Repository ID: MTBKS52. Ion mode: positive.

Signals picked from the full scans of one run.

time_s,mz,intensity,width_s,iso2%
1023,182.192,5.8e1,46,-
1023,615.553,4.8e1,15,-
1023,673.645,3.7e1,6,-
1023,429.322,3.3e1,6,-
1023,521.473,3.2e1,4,-
1023,529.447,2.6e1,4,-
1023,605.418,1.8e1,6,-
1023,603.564,4.8e1,8,-
1023,671.622,4.7e1,11,-
1023,574.541,4.5e1,4,-
1023,716.699,3.6e1,4,-
1023,217.106,3.1e1,10,-
1023,774.786,1.8e1,7,-
1023,414.275,1.6e1,3,-
1024,554.567,6.2e1,7,-
1024,686.655,5.7e1,8,-
1024,443.342,4.1e1,7,-
1024,102.130,3.3e1,4,-
1024,625.648,3.3e1,6,-
1024,473.357,3.0e1,7,-
1024,492.452,2.8e1,5,-
1024,491.430,1.8e1,5,-
1024,533.359,1.6e1,3,-
1024,102.095,1.6e1,4,-
1024,548.518,5.4e1,20,-
1024,563.536,5.1e1,3,-
1024,656.607,4.9e1,7,-
1024,696.679,4.9e1,8,-
1024,655.596,4.9e1,6,-
1024,553.551,4.5e1,4,-
1024,445.320,4.1e1,29,-
1024,313.244,3.1e1,5,-
1024,667.581,2.4e1,3,-
1024,103.959,2.2e1,9,-
1024,261.136,1.8e1,4,-
1025,644.607,6.7e1,5,-
1025,602.569,6.2e1,6,-
1025,647.623,5.5e1,8,-
1025,565.547,5.1e1,10,-
1025,698.650,4.8e1,5,-
1025,730.722,3.1e1,5,-
1025,625.541,2.7e1,5,-
1025,527.530,2.5e1,4,-
1025,530.474,2.4e1,3,-
1025,542.440,2.2e1,4,-
1025,511.506,2.0e1,4,-
1025,752.689,2.0e1,4,-
1025,502.436,1.9e1,5,-
1025,540.554,6.5e1,6,-
1025,674.664,6.3e1,8,-
1025,659.614,6.1e1,6,-
1025,536.525,5.7e1,3,-
1025,522.506,5.1e1,8,-
1025,357.270,4.7e1,5,-
1025,684.636,4.5e1,7,-
1025,697.664,3.7e1,5,-
1025,639.665,3.5e1,4,-
1025,494.461,2.9e1,4,-
1025,558.493,2.8e1,6,-
1025,504.453,2.1e1,6,-
1025,729.671,2.1e1,3,-
1025,571.599,2.0e1,5,-
1025,483.464,1.7e1,5,-
1026,600.558,5.4e1,4,-
1026,521.480,3.5e1,5,-
1026,555.570,3.5e1,3,-
1026,733.565,2.5e1,8,-
1026,226.954,1.7e1,5,-
1026,591.561,5.6e1,7,-
1026,537.524,4.9e1,10,-
1026,560.513,4.8e1,8,-
1026,546.497,4.5e1,5,-
1026,665.657,4.3e1,5,-
1026,520.481,4.1e1,8,-
1026,517.445,3.3e1,10,-
1027,581.585,6.7e1,11,-
1027,579.566,6.1e1,9,-
1027,645.617,5.5e1,5,-
1027,561.518,5.5e1,7,-
1027,657.611,5.1e1,11,-
1027,651.656,5.0e1,9,-
1027,498.497,3.9e1,8,-
1027,656.613,6.0e1,6,-
1027,549.516,4.7e1,8,-
1027,496.484,4.1e1,9,-
1027,505.441,2.8e1,3,-
1027,518.466,2.6e1,4,-
1027,355.281,2.4e1,4,-
1028,609.617,6.6e1,9,-
1028,672.637,6.0e1,8,-
1028,574.527,5.6e1,10,-
1028,441.303,5.2e1,4,-
1028,510.506,4.6e1,6,-
1028,661.641,4.4e1,4,-
1028,146.985,4.3e1,32,-
1028,512.524,4.1e1,7,-
1028,102.094,2.6e1,6,-
1028,273.165,2.6e1,5,-
1028,540.447,1.7e1,6,-
1028,124.091,1.5e1,7,-
1028,688.673,6.3e1,5,-
1028,540.545,6.2e1,8,-
1028,702.677,5.7e1,6,-
1028,589.544,5.4e1,11,-
1028,573.506,3.5e1,4,-
1028,304.979,1.9e1,8,-
1029,607.597,7.0e1,14,-
1029,524.516,6.3e1,17,-
1029,508.485,4.4e1,9,-
1029,440.366,2.2e1,4,-
1029,516.446,2.1e1,11,-
1029,591.566,6.4e1,8,-
1029,614.558,6.3e1,6,-
1029,631.595,5.7e1,14,-
1029,668.630,5.0e1,6,-
1029,586.537,4.8e1,8,-
1029,706.716,4.5e1,4,-
1029,532.488,4.2e1,6,-
1029,679.676,3.4e1,4,-
1029,770.615,2.0e1,5,-
1029,476.414,1.1e1,5,-
1030,574.532,6.6e1,19,-
1030,593.577,6.4e1,5,-
1030,718.714,4.9e1,12,-
1030,711.682,3.2e1,6,-
1030,495.460,2.4e1,7,-
1030,635.634,6.9e1,9,-
1030,654.631,5.4e1,4,-
1030,399.316,5.0e1,5,-
1030,647.631,5.0e1,3,-
1030,441.313,4.8e1,4,-
1030,401.293,4.5e1,7,-
1030,1347.879,2.6e1,2,-
1031,649.647,6.0e1,4,-
1031,714.659,3.8e1,3,-
1031,720.737,3.5e1,5,-
1031,486.503,1.5e1,7,-
1031,558.504,4.4e1,6,-
1031,844.645,4.4e1,5,-
1031,559.499,4.2e1,8,-
1031,557.478,3.7e1,4,-
1031,733.535,3.4e1,4,-
1032,605.571,6.8e1,5,-
1032,419.325,6.2e1,14,-
1032,526.531,5.3e1,5,-
1032,408.368,2.2e1,5,-
1032,775.587,2.0e1,4,-
1033,690.689,6.4e1,6,-
1033,642.597,5.7e1,11,-
1033,625.648,4.5e1,5,-
1033,357.274,4.1e1,5,-
1033,217.111,3.4e1,9,-
1033,512.525,3.4e1,3,-
1033,415.300,2.3e1,3,-
1033,429.320,3.6e1,3,-
1033,571.498,3.6e1,6,-
1033,492.452,2.0e1,4,-
1034,443.336,5.7e1,5,-
1034,601.546,5.4e1,9,-
1034,539.541,4.3e1,9,-
1034,546.510,4.0e1,3,-
1034,507.468,3.1e1,12,-
1034,391.287,2.8e1,6,-
1034,504.456,2.1e1,7,-
1034,630.599,6.7e1,9,-
1034,615.559,4.8e1,5,-
1034,313.240,3.8e1,11,-
1034,675.668,3.8e1,4,-
1034,570.479,3.8e1,8,-
1034,508.485,3.5e1,5,-
1034,703.669,3.1e1,7,-
1034,355.289,2.8e1,10,-
1034,505.447,2.6e1,6,-
1034,518.471,2.6e1,4,-
1034,451.409,1.4e1,5,-
1035,645.607,5.9e1,14,-
1035,700.657,5.5e1,5,-
1035,399.322,5.0e1,4,-
1035,522.497,4.5e1,7,-
1035,671.630,4.5e1,7,-
1035,587.534,4.4e1,8,-
1035,724.685,3.4e1,3,-
1035,327.254,1.9e1,9,-
1035,136.025,1.5e1,4,-
1035,170.099,1.3e1,4,-
1035,595.592,6.9e1,5,-
1035,551.530,5.6e1,19,-
1035,357.267,5.4e1,7,-
1035,443.343,4.8e1,8,-
1035,508.476,3.8e1,6,-
1035,512.512,3.7e1,4,-
1035,685.640,3.5e1,10,-
1035,570.598,3.4e1,6,-
1035,494.478,2.9e1,10,-
1035,438.394,2.3e1,4,-
1035,149.024,1.5e1,5,-
1036,524.512,6.0e1,11,-
1036,548.514,5.9e1,8,-
1036,534.498,5.8e1,7,-
1036,401.292,4.9e1,4,-
1036,718.700,4.7e1,3,-
1036,525.527,3.9e1,9,-
1036,598.633,3.4e1,4,-
1036,129.991,2.7e1,10,-
1036,543.458,2.6e1,7,-
1036,588.557,5.7e1,8,-
1036,661.645,5.4e1,8,-
1036,684.219,3.4e1,4,-
1036,466.425,3.2e1,11,-
1036,727.681,2.3e1,8,-
1036,685.209,2.2e1,4,-
1036,530.454,2.0e1,6,-
1037,577.554,6.3e1,11,-
1037,565.546,6.0e1,15,-
1037,663.650,6.0e1,6,-
1037,611.632,4.3e1,6,-
1037,583.589,4.0e1,8,-
1037,585.521,3.7e1,7,-
1037,558.497,3.5e1,6,-
1037,687.654,3.3e1,4,-
1037,545.486,3.2e1,8,-
1037,506.468,3.1e1,6,-
1037,380.332,2.4e1,9,-
1037,470.472,2.0e1,3,-
1037,614.541,7.0e1,7,-
1037,638.657,6.9e1,7,-
1037,704.686,5.9e1,13,-
1037,702.672,5.8e1,5,-
1037,699.647,4.6e1,4,-
1037,146.981,3.7e1,11,-
1037,535.505,3.5e1,6,-
1037,541.555,3.3e1,5,-
1037,740.678,3.1e1,5,-
1037,479.442,3.0e1,6,-
1037,484.486,2.9e1,7,-
1037,103.959,2.7e1,16,-
1037,625.533,2.3e1,4,-
1037,542.448,1.6e1,4,-
1038,522.505,6.9e1,3,-
1038,579.573,6.3e1,7,-
1038,631.585,5.9e1,5,-
1038,528.435,2.7e1,6,-
1038,510.497,5.5e1,9,-
1038,520.483,5.0e1,4,-
1038,712.657,4.3e1,10,-
1038,613.549,3.9e1,6,-
1038,505.466,2.6e1,7,-
1038,489.356,2.0e1,4,-
1038,158.967,1.8e1,7,-
1038,327.247,1.8e1,5,-
1039,670.616,5.3e1,6,-
1039,537.509,4.9e1,10,-
1039,728.681,4.3e1,4,-
1039,786.745,2.2e1,2,-
1039,647.625,6.8e1,6,-
1039,567.568,6.2e1,14,-
1039,672.629,5.9e1,2,-
1039,413.276,4.3e1,5,-
1039,498.504,3.1e1,5,-
1039,491.433,2.6e1,5,-
1039,438.390,2.3e1,5,-
1040,649.646,6.0e1,3,-
1040,643.584,5.3e1,4,-
1040,463.391,1.8e1,8,-
1040,633.608,6.9e1,8,-
1040,600.543,5.9e1,12,-
1040,559.493,4.7e1,10,-
1040,698.641,4.0e1,6,-
1040,512.524,3.6e1,5,-
1040,748.571,2.1e1,5,-
1040,541.434,1.7e1,7,-
1041,577.548,6.6e1,19,-
1041,677.670,5.8e1,5,-
1041,661.646,5.5e1,3,-
1041,642.601,4.6e1,3,-
1041,681.660,4.5e1,4,-
1041,102.130,3.9e1,17,-
1041,500.518,2.0e1,5,-
1041,589.538,5.9e1,9,-
1041,700.659,5.6e1,20,-
1041,443.335,4.8e1,3,-
1041,696.678,4.4e1,4,-
1041,705.699,2.7e1,4,-
1041,528.564,2.2e1,5,-
1041,731.724,2.1e1,5,-
1041,341.274,1.7e1,5,-
1042,680.669,7.0e1,4,-
1042,182.193,5.9e1,9,-
1042,551.534,5.8e1,5,-
1042,573.519,4.5e1,7,-
1042,521.483,4.2e1,21,-
1042,533.481,3.9e1,11,-
1042,532.490,3.6e1,9,-
1042,406.338,2.9e1,3,-
1042,615.556,6.9e1,5,-
1042,704.675,6.6e1,5,-
1042,684.635,5.7e1,5,-
1042,628.572,5.7e1,11,-
1042,182.190,5.0e1,7,-
1042,535.500,4.6e1,5,-
1042,510.509,4.3e1,5,-
1042,716.715,4.3e1,5,-
1042,498.510,4.2e1,6,-
1042,696.650,4.2e1,7,-
1042,710.673,4.1e1,4,-
1042,422.364,2.0e1,4,-
1042,215.128,1.4e1,5,-
1043,591.559,6.4e1,14,-
1043,669.608,4.3e1,5,-
1043,627.574,4.3e1,6,-
1043,612.559,3.7e1,4,-
1043,599.532,3.6e1,4,-
1043,371.276,2.9e1,7,-
1043,359.236,1.4e1,5,-
1043,682.642,5.4e1,7,-
1043,515.419,1.7e1,4,-
1043,465.420,1.6e1,8,-
1044,546.492,4.2e1,4,-
1044,494.467,3.6e1,4,-
1044,653.580,3.2e1,4,-
1044,485.378,1.8e1,6,-
1044,735.747,1.8e1,4,-
1044,658.633,7.0e1,4,-
1044,631.594,6.1e1,9,-
1044,719.558,3.9e1,3,-
1044,685.450,3.9e1,11,-
1044,546.508,3.8e1,4,-
1044,509.485,3.2e1,4,-
1044,511.511,2.7e1,6,-
1044,705.713,2.6e1,4,-
1044,755.689,2.0e1,5,-
1044,516.459,1.9e1,4,-
1045,540.549,6.0e1,13,-
1045,651.647,5.7e1,5,-
1045,548.520,5.7e1,5,-
1045,718.700,5.2e1,5,-
1045,512.515,4.3e1,12,-
1045,537.517,3.8e1,4,-
1045,401.288,3.5e1,5,-
1045,555.568,3.5e1,9,-
1045,217.107,3.0e1,9,-
1045,441.310,2.9e1,3,-
1045,355.283,2.3e1,3,-
1045,635.624,6.8e1,7,-
1045,524.518,6.5e1,14,-
1045,680.693,6.4e1,7,-
1045,681.650,3.7e1,5,-
1046,764.535,6.8e1,7,-
1046,617.573,6.6e1,9,-
1046,549.519,5.4e1,11,-
1046,523.499,4.6e1,4,-
1046,698.656,4.0e1,3,-
1046,440.358,1.9e1,9,-
1046,500.526,1.9e1,4,-
1046,526.426,1.7e1,4,-
1046,609.602,6.9e1,10,-
1046,589.545,6.5e1,9,-
1046,563.530,5.9e1,22,-
1046,587.523,5.1e1,3,-
1046,265.968,3.2e1,9,-
1046,694.503,3.2e1,5,-
1046,715.660,3.1e1,4,-
1046,719.548,2.8e1,4,-
1046,385.299,2.8e1,8,-
1046,677.502,2.6e1,6,-
1046,326.346,2.5e1,4,-
1046,103.956,2.3e1,4,-
1046,391.304,2.3e1,6,-
1047,603.566,7.0e1,5,-
1047,672.638,6.9e1,3,-
1047,663.640,6.6e1,2,-
1047,645.599,6.1e1,17,-
1047,548.513,5.7e1,3,-
1047,570.476,2.9e1,4,-
1047,543.464,2.7e1,7,-
1047,735.697,2.6e1,5,-
1047,518.477,2.4e1,5,-
1047,504.454,2.2e1,7,-
1047,575.525,5.0e1,5,-
1047,615.552,4.6e1,6,-
1047,539.534,4.4e1,9,-
1047,313.236,3.6e1,9,-
1047,487.369,3.6e1,6,-
1047,681.670,3.4e1,5,-
1047,717.709,2.7e1,4,-
1047,506.475,2.4e1,4,-
1047,749.581,2.0e1,4,-
1047,467.432,1.9e1,4,-
1048,579.570,6.5e1,6,-
1048,601.541,6.2e1,7,-
1048,614.551,5.4e1,4,-
1048,712.666,3.5e1,7,-
1048,505.457,2.4e1,4,-
1048,407.345,1.3e1,4,-
1048,714.671,4.1e1,6,-
1048,158.967,1.9e1,8,-
1048,470.479,1.5e1,3,-
1049,616.586,6.9e1,6,-
1049,520.486,4.9e1,13,-
1049,600.557,4.7e1,7,-
